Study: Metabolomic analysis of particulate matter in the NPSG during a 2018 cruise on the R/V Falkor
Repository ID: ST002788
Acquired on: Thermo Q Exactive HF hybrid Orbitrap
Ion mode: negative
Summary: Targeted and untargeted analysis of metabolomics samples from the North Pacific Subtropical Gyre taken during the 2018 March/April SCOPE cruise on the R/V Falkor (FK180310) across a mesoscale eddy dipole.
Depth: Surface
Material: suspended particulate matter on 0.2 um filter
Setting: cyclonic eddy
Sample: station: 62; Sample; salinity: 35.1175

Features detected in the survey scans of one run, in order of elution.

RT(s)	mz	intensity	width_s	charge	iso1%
846	196.928	1.4e5	25	-	-
847	60.870	3.7e5	5	-	-
847	117.055	9.3e4	12	-	-
847	173.008	9.2e4	9	-	-
848	84.019	1.4e5	10	-	-
849	108.936	1.3e5	39	-	-
849	61.005	9.2e4	6	-	-
849	87.019	8.9e4	14	-	-
849	60.957	2.6e5	29	-	-
849	60.974	1.6e5	22	-	-
849	61.003	1.5e5	7	-	-
850	227.411	1.5e5	14	-	-
850	150.959	1.1e5	7	-	-
852	119.024	1.5e5	23	-	-
854	135.970	2.0e5	6	-	-
854	85.028	1.9e5	68	-	-
854	134.960	1.2e5	6	-	-
854	83.049	1.0e5	6	-	-
856	143.070	2.0e5	208	-	-
857	60.870	5.1e5	11	-	-
857	161.081	2.2e5	28	-	-
857	72.008	9.5e4	7	-	-
859	100.039	9.2e4	11	-	-
860	123.019	1.1e5	10	-	-
860	187.097	1.1e5	9	-	-
860	116.019	9.0e4	27	-	-
861	112.985	1.0e5	7	-	-
861	185.154	9.6e4	24	-	-
861	135.944	1.4e5	69	-	-
861	237.124	9.8e4	26	-	-
862	257.940	9.1e4	14	-	-
863	60.974	1.5e5	28	-	-
864	184.007	9.9e4	15	-	-
865	103.039	1.5e5	78	-	-
865	136.076	8.8e4	16	-	-
866	82.029	6.7e5	4	-	-
866	122.035	5.9e5	4	-	-
866	150.066	4.6e5	5	-	-
866	107.024	4.6e5	4	-	-
866	93.008	3.5e5	6	-	-
